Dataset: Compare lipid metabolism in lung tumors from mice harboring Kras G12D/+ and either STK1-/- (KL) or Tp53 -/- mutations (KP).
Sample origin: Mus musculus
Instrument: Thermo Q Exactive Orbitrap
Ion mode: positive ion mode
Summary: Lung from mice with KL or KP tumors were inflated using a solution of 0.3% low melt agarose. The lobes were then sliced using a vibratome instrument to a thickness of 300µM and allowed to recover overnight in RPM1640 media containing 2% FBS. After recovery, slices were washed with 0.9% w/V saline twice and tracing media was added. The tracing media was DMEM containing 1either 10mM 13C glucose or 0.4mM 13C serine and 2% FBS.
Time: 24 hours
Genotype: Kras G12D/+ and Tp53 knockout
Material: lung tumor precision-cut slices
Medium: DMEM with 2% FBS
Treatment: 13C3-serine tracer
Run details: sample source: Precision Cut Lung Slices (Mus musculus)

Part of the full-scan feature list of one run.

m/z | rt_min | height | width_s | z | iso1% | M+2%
723.661 | 10.24 | 6.6e5 | 18 | - | - | -
646.539 | 10.25 | 1.6e6 | 4 | 1 | 47 | -
722.532 | 10.25 | 1.3e6 | 6 | 1 | 48 | -
1156.738 | 10.25 | 1.3e6 | 5 | 1 | 57 | 33
759.621 | 10.26 | 5.0e6 | 8 | 1 | 50 | -
564.401 | 10.26 | 7.3e5 | 6 | - | - | -
746.532 | 10.27 | 2.6e6 | 15 | 1 | 52 | -
743.626 | 10.27 | 1.7e6 | 9 | 1 | 31 | -
632.463 | 10.27 | 1.2e6 | 6 | 1 | 46 | -
820.547 | 10.28 | 1.8e6 | 6 | 1 | 46 | -
757.606 | 10.28 | 1.4e6 | 7 | - | - | -
674.478 | 10.28 | 9.2e5 | 6 | 1 | 42 | -
745.641 | 10.28 | 7.0e5 | 7 | - | - | -
647.512 | 10.29 | 7.8e5 | 4 | 1 | 47 | -
736.512 | 10.32 | 2.0e6 | 8 | - | - | -
741.467 | 10.32 | 1.3e6 | 9 | 1 | 45 | -
814.559 | 10.32 | 1.3e6 | 10 | 1 | 58 | -
720.488 | 10.32 | 8.2e5 | 7 | - | - | -
817.559 | 10.32 | 6.7e5 | 5 | - | - | -
547.472 | 10.33 | 7.1e6 | 9 | 1 | 39 | 6
889.498 | 10.33 | 3.8e6 | 6 | 1 | 62 | 19
796.548 | 10.33 | 3.2e6 | 6 | 1 | 56 | -
816.575 | 10.33 | 9.5e5 | 10 | 1 | 52 | -
800.532 | 10.33 | 8.4e5 | 6 | 1 | 51 | -
536.467 | 10.34 | 4.5e6 | 6 | - | - | -
831.495 | 10.34 | 4.2e6 | 5 | 1 | 58 | 13
719.486 | 10.34 | 1.3e6 | 10 | - | - | -
737.516 | 10.34 | 8.9e5 | 9 | - | - | -
807.563 | 10.34 | 7.6e5 | 6 | 1 | 52 | -
867.517 | 10.35 | 4.7e6 | 6 | 1 | 67 | 19
843.518 | 10.36 | 2.1e6 | 5 | 1 | 50 | -
865.498 | 10.36 | 1.5e6 | 6 | 1 | 55 | -
772.548 | 10.37 | 7.2e6 | 7 | 1 | 44 | 9
825.506 | 10.37 | 4.6e6 | 5 | 1 | 56 | 17
860.543 | 10.37 | 3.4e6 | 5 | 1 | 47 | -
752.507 | 10.37 | 2.3e6 | 7 | - | - | -
807.495 | 10.37 | 1.8e6 | 5 | 1 | 46 | 20
537.471 | 10.37 | 1.8e6 | 6 | - | - | -
783.563 | 10.38 | 1.5e6 | 7 | 1 | 44 | 14
590.481 | 10.38 | 1.0e6 | 6 | - | - | -
836.543 | 10.39 | 6.8e6 | 6 | 1 | 53 | -
819.517 | 10.39 | 4.9e6 | 6 | 1 | 51 | 14
783.495 | 10.39 | 4.1e6 | 5 | 1 | 55 | 17
841.499 | 10.39 | 3.4e6 | 5 | 1 | 50 | -
850.543 | 10.39 | 1.2e6 | 14 | 1 | 54 | 10
833.517 | 10.39 | 1.2e6 | 15 | 1 | 52 | -
750.564 | 10.39 | 1.1e6 | 5 | 1 | 50 | -
585.240 | 10.40 | 7.4e5 | 4 | - | - | -
547.519 | 10.41 | 3.9e6 | 5 | 1 | 39 | 8
587.512 | 10.41 | 1.4e6 | 5 | 1 | 43 | 15
992.739 | 10.41 | 1.0e6 | 8 | 1 | 70 | 23
1171.731 | 10.41 | 9.5e5 | 5 | 1 | 77 | 35
759.495 | 10.42 | 1.2e6 | 6 | - | - | -
753.506 | 10.43 | 4.3e6 | 6 | 1 | 40 | 10
735.495 | 10.43 | 2.6e6 | 4 | 1 | 40 | 11
771.517 | 10.43 | 1.8e6 | 5 | 1 | 49 | 13
793.500 | 10.43 | 1.8e6 | 6 | 1 | 44 | -
788.544 | 10.43 | 1.6e6 | 5 | 1 | 47 | -
734.499 | 10.44 | 9.0e5 | 4 | - | - | -
540.503 | 10.45 | 7.2e6 | 5 | 1 | 35 | 7
798.564 | 10.45 | 2.3e6 | 14 | 1 | 46 | -
729.543 | 10.45 | 1.5e6 | 5 | 1 | 38 | 9
822.564 | 10.45 | 7.8e5 | 25 | - | - | -
535.472 | 10.45 | 7.4e5 | 10 | - | - | -
621.487 | 10.46 | 1.8e6 | 8 | 1 | 47 | -
810.528 | 10.46 | 1.4e6 | 6 | 1 | 60 | -
632.465 | 10.47 | 7.3e6 | 6 | 1 | 38 | 8
988.942 | 10.47 | 4.0e6 | 12 | 1 | 74 | 29
673.528 | 10.47 | 3.6e6 | 6 | 1 | 38 | 11
879.499 | 10.47 | 1.8e6 | 6 | 1 | 47 | -
725.512 | 10.47 | 1.7e6 | 10 | 1 | 43 | 8
874.544 | 10.47 | 6.5e6 | 5 | 1 | 51 | -
857.517 | 10.47 | 5.1e6 | 6 | 1 | 53 | -
948.559 | 10.47 | 9.3e5 | 5 | 1 | 56 | 18
745.501 | 10.48 | 5.8e6 | 9 | 1 | 43 | 8
767.483 | 10.48 | 3.3e6 | 6 | 1 | 42 | -
886.560 | 10.48 | 1.6e6 | 6 | 1 | 64 | -
905.756 | 10.48 | 1.4e6 | 19 | - | - | -
748.548 | 10.49 | 2.7e6 | 8 | 1 | 46 | -
869.534 | 10.49 | 9.1e5 | 5 | 1 | 55 | -
692.522 | 10.49 | 6.8e5 | 5 | 1 | 41 | -
924.560 | 10.50 | 2.4e6 | 5 | 1 | 60 | 17
851.522 | 10.50 | 2.1e6 | 5 | 1 | 55 | 17
891.515 | 10.50 | 6.9e5 | 5 | 1 | 53 | -
907.533 | 10.51 | 1.4e6 | 5 | 1 | 67 | 21
594.449 | 10.51 | 8.7e5 | 6 | 1 | 30 | -
884.541 | 10.53 | 2.7e6 | 6 | 1 | 49 | -
881.516 | 10.53 | 1.1e6 | 5 | 1 | 52 | -
695.503 | 10.53 | 8.5e5 | 4 | 1 | 47 | -
876.560 | 10.53 | 4.2e6 | 5 | 1 | 49 | 15
859.533 | 10.53 | 3.2e6 | 6 | - | - | -
902.565 | 10.53 | 7.4e5 | 6 | - | - | -
717.467 | 10.54 | 5.2e6 | 5 | 1 | 38 | 10
776.580 | 10.54 | 1.2e6 | 5 | 1 | 56 | -
678.508 | 10.54 | 7.9e5 | 5 | 1 | 57 | -
695.485 | 10.55 | 7.6e6 | 5 | 1 | 40 | 9
1411.946 | 10.55 | 7.7e5 | 3 | 1 | 92 | 36
827.522 | 10.56 | 1.1e6 | 8 | 1 | 50 | -
1389.965 | 10.56 | 7.2e5 | 4 | 1 | 79 | 42
860.542 | 10.57 | 4.0e6 | 5 | 1 | 54 | -
671.503 | 10.57 | 2.5e6 | 4 | 1 | 46 | 10
786.528 | 10.58 | 5.1e6 | 5 | 1 | 47 | -
769.501 | 10.58 | 3.0e6 | 6 | 1 | 46 | -
673.589 | 10.58 | 2.3e6 | 16 | 1 | 50 | 15
623.386 | 10.58 | 1.6e6 | 5 | 1 | 42 | -
680.522 | 10.58 | 1.4e6 | 5 | 1 | 40 | -
566.454 | 10.58 | 1.3e6 | 6 | 1 | 33 | -
791.483 | 10.58 | 1.1e6 | 5 | 1 | 52 | -
759.495 | 10.59 | 4.4e6 | 5 | 1 | 52 | 14
817.499 | 10.59 | 2.4e6 | 6 | 1 | 48 | -
843.516 | 10.59 | 1.8e6 | 10 | 1 | 49 | -
795.517 | 10.60 | 5.6e6 | 6 | 1 | 46 | 11
836.543 | 10.60 | 3.6e6 | 5 | 1 | 51 | -
647.503 | 10.60 | 3.2e6 | 10 | 1 | 46 | 11
720.517 | 10.60 | 3.0e6 | 6 | 1 | 42 | 8
561.487 | 10.60 | 1.5e6 | 6 | - | - | -
663.676 | 10.60 | 1.3e6 | 5 | 1 | 43 | 16
812.543 | 10.61 | 7.4e6 | 6 | 1 | 45 | 14
826.543 | 10.61 | 3.3e6 | 7 | 1 | 40 | 14
809.517 | 10.62 | 4.3e6 | 7 | 1 | 48 | 14
819.518 | 10.62 | 1.3e6 | 7 | 1 | 60 | -
754.510 | 10.62 | 6.7e5 | 6 | - | - | -
711.495 | 10.63 | 4.8e6 | 4 | 1 | 31 | 9
729.506 | 10.63 | 3.7e6 | 5 | 1 | 37 | 10
747.516 | 10.63 | 3.0e6 | 5 | 1 | 49 | 11
670.641 | 10.63 | 1.1e6 | 27 | - | - | -
831.499 | 10.63 | 9.9e5 | 6 | 1 | 46 | -
700.491 | 10.64 | 8.1e6 | 6 | 1 | 45 | 9
793.499 | 10.64 | 4.6e6 | 4 | 1 | 46 | -
932.767 | 10.64 | 1.1e6 | 20 | - | - | -
764.544 | 10.64 | 8.3e5 | 5 | - | - | -
780.552 | 10.66 | 9.6e5 | 6 | 1 | 55 | -
1513.993 | 10.66 | 6.7e5 | 4 | 1 | 91 | 103
1492.010 | 10.67 | 1.3e6 | 4 | 1 | 89 | 47
743.483 | 10.67 | 6.3e6 | 5 | 1 | 42 | -
1463.977 | 10.68 | 1.4e6 | 4 | 1 | 88 | 43
1604.027 | 10.69 | 3.5e6 | 4 | 1 | 78 | 47
778.523 | 10.69 | 3.3e6 | 15 | - | - | -
794.723 | 10.69 | 7.5e5 | 12 | - | - | -
850.251 | 10.69 | 7.1e5 | 4 | 1 | 82 | 48
608.464 | 10.70 | 6.0e6 | 6 | 1 | 37 | 8
854.538 | 10.70 | 5.2e6 | 7 | 1 | 43 | 12
905.514 | 10.70 | 3.8e6 | 6 | 1 | 49 | -
920.770 | 10.70 | 3.6e6 | 45 | - | - | -
734.496 | 10.70 | 2.2e6 | 12 | 1 | 65 | -
822.564 | 10.70 | 1.7e6 | 6 | 1 | 56 | -
948.801 | 10.70 | 8.4e5 | 16 | - | - | -
766.522 | 10.70 | 7.3e5 | 6 | - | - | -
664.491 | 10.71 | 5.6e6 | 5 | 1 | 34 | 9
838.559 | 10.71 | 5.2e6 | 10 | 1 | 51 | 15
821.532 | 10.71 | 4.9e6 | 6 | 1 | 48 | 15
785.511 | 10.71 | 4.6e6 | 5 | 1 | 52 | -
1441.995 | 10.71 | 4.6e6 | 5 | 1 | 79 | 45
874.785 | 10.71 | 4.1e6 | 37 | 1 | 61 | 25
669.637 | 10.71 | 4.0e6 | 35 | - | - | -
1766.057 | 10.71 | 2.3e6 | 4 | 1 | 99 | 65
1319.234 | 10.71 | 8.6e5 | 12 | 1 | 113 | -
994.785 | 10.71 | 8.4e5 | 15 | 1 | 66 | -
972.792 | 10.71 | 8.0e5 | 23 | - | - | -
735.528 | 10.71 | 7.9e5 | 5 | - | - | -
1783.085 | 10.71 | 6.9e5 | 3 | 1 | 66 | 77
880.775 | 10.72 | 3.2e6 | 35 | 1 | 69 | 23
587.503 | 10.72 | 1.4e6 | 5 | 1 | 35 | -
782.569 | 10.72 | 1.0e6 | 6 | 1 | 49 | -
1430.836 | 10.72 | 9.6e5 | 7 | 1 | 67 | 46
933.799 | 10.72 | 7.0e5 | 10 | - | - | -
719.629 | 10.72 | 7.0e5 | 18 | 1 | 53 | -
770.614 | 10.72 | 6.8e5 | 20 | 1 | 43 | -
950.817 | 10.73 | 6.5e6 | 46 | - | - | -
746.532 | 10.73 | 4.7e6 | 5 | 1 | 50 | -
877.795 | 10.73 | 4.6e6 | 39 | 1 | 59 | 21
750.506 | 10.73 | 3.7e6 | 5 | 1 | 38 | -
555.292 | 10.73 | 2.2e6 | 6 | 1 | 30 | -
1556.027 | 10.73 | 1.8e6 | 4 | 1 | 85 | 34
1759.086 | 10.73 | 7.2e5 | 5 | 1 | 144 | 97
579.293 | 10.73 | 6.8e5 | 6 | - | - | -
1742.058 | 10.74 | 3.8e6 | 5 | 1 | 107 | 62
779.523 | 10.74 | 3.6e6 | 7 | 1 | 23 | -
974.817 | 10.74 | 2.5e6 | 34 | - | - | -
952.823 | 10.74 | 2.2e6 | 30 | - | - | -
1580.026 | 10.74 | 2.1e6 | 5 | 1 | 98 | -
1670.058 | 10.74 | 2.0e6 | 5 | 1 | 101 | 57
688.490 | 10.74 | 1.8e6 | 6 | 1 | 39 | -
800.580 | 10.74 | 1.7e6 | 14 | - | - | -
797.532 | 10.74 | 1.2e6 | 4 | 1 | 52 | -
773.616 | 10.74 | 1.1e6 | 8 | 1 | 43 | -
569.219 | 10.74 | 9.5e5 | 4 | - | - | -
611.503 | 10.74 | 7.3e5 | 9 | - | - | -
1718.058 | 10.74 | 5.6e6 | 5 | 1 | 98 | 63
930.790 | 10.74 | 4.1e6 | 25 | - | - | -
870.754 | 10.74 | 2.0e6 | 35 | - | - | -
1735.085 | 10.74 | 1.4e6 | 5 | 1 | 97 | 50
932.796 | 10.74 | 1.1e6 | 29 | - | - | -
1711.086 | 10.74 | 1.1e6 | 5 | 1 | 111 | 51
944.769 | 10.74 | 9.9e5 | 26 | 1 | 72 | 34
815.563 | 10.74 | 6.9e5 | 7 | - | - | -
1694.059 | 10.75 | 5.2e6 | 5 | 1 | 82 | 54
737.510 | 10.75 | 4.6e6 | 5 | - | - | -
755.521 | 10.75 | 3.6e6 | 5 | 1 | 50 | 13
634.480 | 10.75 | 2.6e6 | 6 | 1 | 39 | -
857.515 | 10.75 | 2.6e6 | 7 | 1 | 54 | -
790.560 | 10.75 | 1.8e6 | 5 | 1 | 50 | -
888.575 | 10.75 | 1.3e6 | 5 | 1 | 46 | -
818.532 | 10.75 | 7.8e5 | 3 | - | - | -
956.837 | 10.75 | 6.6e5 | 7 | - | - | -
774.564 | 10.76 | 3.4e6 | 18 | 1 | 44 | -
773.533 | 10.76 | 2.8e6 | 5 | 1 | 50 | 14
881.514 | 10.77 | 4.0e6 | 6 | 1 | 55 | -
770.532 | 10.77 | 1.3e6 | 10 | 1 | 47 | -
767.595 | 10.77 | 1.1e6 | 7 | 1 | 46 | -
893.674 | 10.77 | 1.0e6 | 5 | 1 | 63 | -
1184.770 | 10.78 | 2.6e6 | 5 | 1 | 58 | 25
955.833 | 10.78 | 1.3e6 | 25 | - | - | -
728.512 | 10.78 | 1.2e6 | 7 | - | - | -
975.820 | 10.79 | 1.8e6 | 36 | 1 | 46 | -
804.539 | 10.79 | 1.7e6 | 10 | - | - | -
959.525 | 10.79 | 6.9e5 | 3 | 2 | 79 | -
512.467 | 10.80 | 7.5e6 | 6 | 1 | 35 | 7
647.422 | 10.80 | 6.7e6 | 5 | 1 | 43 | 8
665.432 | 10.80 | 2.0e6 | 4 | 1 | 40 | -
794.533 | 10.80 | 1.3e6 | 5 | - | - | -
682.459 | 10.80 | 9.1e5 | 5 | 1 | 48 | -
699.543 | 10.80 | 6.6e5 | 13 | 1 | 66 | -
579.509 | 10.81 | 2.2e6 | 5 | 1 | 42 | -
1654.042 | 10.81 | 1.5e6 | 4 | 1 | 88 | -
687.543 | 10.81 | 1.3e6 | 7 | 1 | 42 | -
709.501 | 10.81 | 8.2e5 | 4 | - | - | -
989.695 | 10.81 | 7.6e5 | 4 | 1 | 43 | -
811.522 | 10.81 | 6.1e6 | 9 | - | - | -
808.512 | 10.81 | 5.6e6 | 11 | 1 | 81 | 35
537.487 | 10.81 | 4.5e6 | 5 | 1 | 32 | -
926.575 | 10.81 | 4.5e6 | 6 | 1 | 60 | -
1606.043 | 10.81 | 3.0e6 | 4 | 1 | 84 | -
909.548 | 10.81 | 2.9e6 | 5 | 1 | 53 | 18
817.498 | 10.81 | 2.8e6 | 4 | 1 | 53 | -
1630.042 | 10.81 | 1.9e6 | 5 | 1 | 100 | -
802.595 | 10.81 | 7.8e5 | 12 | - | - | -
777.506 | 10.81 | 7.7e5 | 6 | - | - | -
1564.007 | 10.81 | 7.3e5 | 5 | 1 | 104 | -
1468.012 | 10.81 | 6.7e5 | 5 | - | - | -
828.564 | 10.82 | 1.6e6 | 6 | - | - | -
1590.026 | 10.82 | 9.1e5 | 4 | 1 | 150 | 61
1542.026 | 10.83 | 7.5e6 | 4 | 1 | 89 | 48
809.543 | 10.83 | 1.9e6 | 5 | 1 | 57 | 18
1582.041 | 10.83 | 1.6e6 | 5 | 1 | 104 | 65
1559.052 | 10.83 | 1.6e6 | 4 | 1 | 93 | 41
792.517 | 10.83 | 1.0e6 | 6 | 1 | 56 | -
826.559 | 10.83 | 1.0e6 | 2 | 1 | 48 | -
828.538 | 10.83 | 7.1e5 | 13 | - | - | -
1469.047 | 10.83 | 6.8e5 | 3 | - | - | -
1566.025 | 10.84 | 1.7e6 | 5 | 1 | 88 | 57
806.566 | 10.84 | 1.5e6 | 5 | 1 | 53 | 23
1656.056 | 10.84 | 1.3e6 | 7 | 1 | 113 | -
845.590 | 10.84 | 1.2e6 | 5 | 1 | 40 | -
1473.015 | 10.84 | 8.7e5 | 5 | 1 | 75 | 40
1558.033 | 10.84 | 7.8e5 | 4 | - | - | -
965.695 | 10.84 | 7.8e5 | 5 | 1 | 79 | -
941.695 | 10.84 | 7.0e5 | 4 | 1 | 56 | -
769.498 | 10.85 | 7.6e6 | 8 | 1 | 47 | -
785.515 | 10.85 | 5.5e6 | 13 | - | - | -
1511.054 | 10.85 | 3.2e6 | 5 | 1 | 79 | 49
1516.008 | 10.85 | 2.8e6 | 5 | 1 | 91 | -
793.499 | 10.85 | 2.1e6 | 8 | 1 | 50 | -
1535.052 | 10.85 | 1.4e6 | 5 | 1 | 124 | 62
785.473 | 10.85 | 1.2e6 | 6 | - | - | -
800.543 | 10.85 | 1.1e6 | 6 | 1 | 77 | -
829.539 | 10.85 | 9.1e5 | 9 | - | - | -
801.583 | 10.85 | 8.8e5 | 15 | - | - | -
723.517 | 10.85 | 8.4e5 | 7 | - | - | -
778.558 | 10.85 | 7.1e5 | 5 | 1 | 79 | -
651.525 | 10.85 | 7.0e5 | 9 | - | - | -
1632.057 | 10.86 | 4.3e6 | 5 | 1 | 92 | 45
1608.055 | 10.86 | 3.1e6 | 5 | 1 | 73 | 39
687.495 | 10.86 | 1.6e6 | 5 | 1 | 43 | -
1449.017 | 10.86 | 1.5e6 | 5 | 1 | 101 | 46
1540.006 | 10.86 | 1.1e6 | 6 | 1 | 93 | -
1649.084 | 10.86 | 9.1e5 | 6 | 1 | 100 | -
1527.048 | 10.86 | 8.7e5 | 5 | 1 | 107 | 72
1470.046 | 10.86 | 6.9e5 | 4 | - | - | -
729.506 | 10.87 | 1.8e6 | 5 | 1 | 41 | -
1354.974 | 10.87 | 1.1e6 | 4 | 1 | 71 | 28
1771.093 | 10.87 | 6.9e5 | 3 | - | - | -
762.518 | 10.88 | 1.7e6 | 12 | - | - | -
723.661 | 10.88 | 1.4e6 | 12 | - | - | -
811.596 | 10.88 | 8.0e5 | 5 | - | - | -
750.564 | 10.88 | 7.1e6 | 5 | 1 | 42 | 12
785.543 | 10.88 | 4.1e6 | 6 | 1 | 44 | 21
806.532 | 10.88 | 1.2e6 | 5 | 1 | 57 | -
1531.022 | 10.88 | 7.1e5 | 7 | - | - | -
768.517 | 10.89 | 2.8e6 | 5 | 1 | 42 | -
538.483 | 10.89 | 2.4e6 | 7 | 1 | 39 | -
744.517 | 10.89 | 1.8e6 | 6 | 1 | 47 | -
510.488 | 10.89 | 6.9e5 | 7 | - | - | -
533.858 | 10.89 | 6.6e5 | 4 | - | - | -
761.543 | 10.90 | 2.2e6 | 5 | 1 | 49 | -
844.614 | 10.90 | 1.4e6 | 5 | 1 | 57 | -
1243.753 | 10.90 | 1.1e6 | 6 | - | - | -
910.580 | 10.90 | 9.9e5 | 5 | 1 | 60 | -
524.351 | 10.90 | 9.2e5 | 3 | - | - | -
760.512 | 10.91 | 5.4e6 | 14 | 1 | 73 | -
862.625 | 10.91 | 2.9e6 | 5 | 1 | 47 | 18
1209.747 | 10.91 | 1.7e6 | 5 | 1 | 60 | 25
907.531 | 10.91 | 1.3e6 | 8 | 1 | 62 | -
724.664 | 10.91 | 8.7e5 | 10 | - | - | -
783.535 | 10.91 | 8.7e5 | 5 | - | - | -
787.522 | 10.92 | 5.8e6 | 13 | 1 | 39 | -
690.506 | 10.92 | 4.2e6 | 13 | 1 | 46 | 11
953.827 | 10.92 | 4.2e6 | 47 | 1 | 54 | -
951.820 | 10.92 | 4.2e6 | 44 | - | - | -
1244.785 | 10.92 | 1.9e6 | 6 | 1 | 83 | 32
737.640 | 10.92 | 1.7e6 | 5 | 1 | 46 | -
758.533 | 10.92 | 1.6e6 | 5 | 1 | 46 | -
533.356 | 10.92 | 1.1e6 | 5 | - | - | -
800.523 | 10.92 | 7.7e5 | 3 | 1 | 58 | -
969.833 | 10.92 | 7.0e5 | 6 | 1 | 60 | -
838.559 | 10.93 | 6.0e6 | 5 | 1 | 41 | 13
649.519 | 10.93 | 5.9e6 | 12 | 1 | 48 | -
763.522 | 10.93 | 5.4e6 | 13 | - | - | -
931.794 | 10.93 | 3.0e6 | 26 | - | - | -
796.548 | 10.93 | 3.0e6 | 5 | 1 | 47 | -
566.418 | 10.93 | 2.8e6 | 5 | 1 | 32 | -
1249.739 | 10.93 | 2.5e6 | 5 | 1 | 57 | 29
786.518 | 10.93 | 2.2e6 | 11 | - | - | -
821.533 | 10.93 | 2.1e6 | 5 | 1 | 53 | -
1024.677 | 10.93 | 1.6e6 | 5 | 1 | 62 | 18
712.644 | 10.93 | 1.2e6 | 20 | - | - | -
857.778 | 10.93 | 7.3e5 | 26 | - | - | -
782.531 | 10.94 | 1.3e6 | 3 | - | - | -
735.517 | 10.94 | 1.1e6 | 5 | 1 | 61 | -
922.776 | 10.94 | 9.2e5 | 27 | - | - | -
908.766 | 10.94 | 8.8e5 | 8 | - | - | -
563.503 | 10.95 | 7.1e6 | 5 | 1 | 38 | 10
757.574 | 10.95 | 3.2e6 | 5 | 1 | 39 | -
752.543 | 10.95 | 2.1e6 | 4 | - | - | -
932.768 | 10.95 | 1.3e6 | 9 | 1 | 50 | -
906.759 | 10.95 | 7.0e5 | 7 | 1 | 45 | -
871.758 | 10.95 | 1.2e6 | 43 | 1 | 35 | -
824.580 | 10.95 | 9.3e5 | 6 | 1 | 59 | -
567.528 | 10.95 | 6.9e5 | 3 | - | - | -
774.712 | 10.95 | 6.8e5 | 20 | - | - | -
673.589 | 10.95 | 6.8e5 | 10 | - | - | -
731.521 | 10.96 | 1.9e6 | 5 | 1 | 60 | -
776.522 | 10.96 | 1.8e6 | 7 | 1 | 57 | -
929.756 | 10.96 | 7.2e5 | 11 | 1 | 88 | -
753.544 | 10.97 | 4.0e6 | 8 | 1 | 45 | 11
713.511 | 10.97 | 3.1e6 | 5 | 1 | 61 | -
990.957 | 10.97 | 2.9e6 | 4 | 1 | 66 | 32
749.532 | 10.97 | 2.4e6 | 5 | 1 | 42 | -
677.692 | 10.97 | 2.2e6 | 4 | 1 | 51 | -
828.559 | 10.97 | 1.8e6 | 7 | 1 | 58 | -
834.528 | 10.97 | 1.6e6 | 9 | - | - | -
819.515 | 10.97 | 1.3e6 | 4 | 1 | 46 | -
905.757 | 10.97 | 1.3e6 | 6 | - | - | -
881.584 | 10.97 | 9.3e5 | 6 | - | - | -
1658.073 | 10.97 | 8.2e5 | 4 | 1 | 81 | 41
1546.054 | 10.97 | 7.1e5 | 4 | 1 | 90 | -
705.553 | 10.98 | 1.3e6 | 5 | 1 | 41 | -
676.528 | 10.98 | 1.2e6 | 4 | 1 | 52 | -
512.504 | 10.98 | 6.8e5 | 8 | - | - | -
810.528 | 10.99 | 3.5e6 | 15 | - | - | -
811.532 | 10.99 | 3.4e6 | 5 | - | - | -
637.519 | 10.99 | 3.2e6 | 5 | 1 | 50 | -
897.549 | 10.99 | 1.5e6 | 5 | 1 | 65 | -
811.559 | 10.99 | 1.1e6 | 4 | - | - | -
886.580 | 11.00 | 3.7e6 | 9 | - | - | -
914.574 | 11.00 | 2.3e6 | 5 | 1 | 55 | -
928.591 | 11.00 | 2.1e6 | 8 | - | - | -
911.564 | 11.00 | 1.5e6 | 8 | - | - | -
1475.032 | 11.00 | 1.3e6 | 5 | 1 | 83 | 39
638.475 | 11.00 | 7.6e5 | 16 | - | - | -
549.535 | 11.00 | 7.3e5 | 6 | - | - | -
866.574 | 11.01 | 2.1e6 | 5 | 1 | 55 | -
1425.016 | 11.01 | 9.6e5 | 7 | 1 | 118 | -
1451.032 | 11.01 | 2.5e6 | 6 | 1 | 76 | 48
849.548 | 11.01 | 2.4e6 | 5 | 1 | 38 | 15
873.548 | 11.02 | 4.9e6 | 5 | 1 | 49 | 15
590.522 | 11.02 | 3.3e6 | 10 | - | - | -
887.583 | 11.02 | 1.7e6 | 9 | 1 | 30 | -
891.535 | 11.02 | 1.3e6 | 4 | 1 | 36 | -
912.568 | 11.02 | 1.1e6 | 5 | - | - | -
1458.039 | 11.02 | 1.0e6 | 3 | 1 | 84 | -
1406.022 | 11.02 | 7.9e5 | 5 | 1 | 65 | -
895.531 | 11.02 | 7.1e5 | 4 | - | - | -
787.559 | 11.02 | 6.8e5 | 8 | - | - | -
890.574 | 11.03 | 6.2e6 | 5 | 1 | 52 | 14
730.527 | 11.03 | 3.4e6 | 9 | - | - | -
705.723 | 11.03 | 3.2e6 | 4 | 1 | 45 | 16
837.642 | 11.03 | 2.3e6 | 5 | 1 | 44 | -
862.579 | 11.03 | 9.5e5 | 5 | 1 | 49 | -
854.646 | 11.03 | 8.8e5 | 4 | - | - | -
561.524 | 11.04 | 2.0e6 | 5 | - | - | -
820.548 | 11.04 | 1.7e6 | 6 | - | - | -
784.548 | 11.04 | 8.5e5 | 4 | - | - | -
802.520 | 11.04 | 7.8e5 | 7 | - | - | -
821.553 | 11.05 | 2.3e6 | 5 | - | - | -
703.707 | 11.05 | 9.2e5 | 5 | - | - | -
1568.064 | 11.05 | 8.5e5 | 3 | - | - | -
706.538 | 11.05 | 7.7e5 | 11 | - | - | -
1496.041 | 11.05 | 7.6e5 | 6 | 1 | 97 | -
745.498 | 11.06 | 6.0e6 | 6 | 1 | 38 | -
